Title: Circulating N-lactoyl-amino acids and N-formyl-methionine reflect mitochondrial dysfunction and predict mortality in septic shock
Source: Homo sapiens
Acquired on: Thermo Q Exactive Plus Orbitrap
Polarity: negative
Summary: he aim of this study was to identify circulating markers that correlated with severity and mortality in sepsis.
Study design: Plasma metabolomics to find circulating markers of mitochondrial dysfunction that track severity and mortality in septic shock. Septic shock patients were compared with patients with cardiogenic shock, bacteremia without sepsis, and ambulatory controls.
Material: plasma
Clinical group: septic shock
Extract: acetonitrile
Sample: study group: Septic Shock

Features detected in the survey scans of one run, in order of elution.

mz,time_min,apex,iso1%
85.030,2.12,1.8e5,-
543.143,2.12,1.6e5,40
108.773,2.12,8.4e4,-
215.015,2.12,5.8e4,-
73.997,2.12,5.4e4,-
353.191,2.14,6.3e5,21
115.004,2.14,5.0e5,-
207.051,2.14,3.0e5,-
129.019,2.14,2.9e5,-
285.062,2.14,1.8e5,-
140.919,2.14,1.5e5,-
501.198,2.14,1.3e5,-
477.180,2.14,1.1e5,-
181.842,2.14,9.8e4,-
392.288,2.14,9.5e4,-
136.040,2.14,9.2e4,-
124.052,2.14,9.1e4,-
108.274,2.14,8.5e4,-
169.098,2.14,7.3e4,-
357.103,2.14,6.0e4,-
332.196,2.14,5.5e4,-
585.331,2.14,5.5e4,-
97.520,2.14,5.2e4,-
198.114,2.14,5.0e4,-
107.050,2.16,4.1e5,-
353.126,2.16,3.3e5,-
541.145,2.16,2.3e5,-
353.087,2.16,2.3e5,-
423.070,2.16,1.9e5,-
457.067,2.16,1.8e5,-
91.030,2.16,1.7e5,-
142.917,2.16,1.4e5,-
142.087,2.16,1.3e5,-
71.012,2.16,1.2e5,-
224.763,2.16,1.1e5,-
576.083,2.16,9.0e4,-
605.339,2.16,8.6e4,-
451.307,2.16,8.3e4,-
578.081,2.16,8.3e4,-
182.825,2.16,7.3e4,-
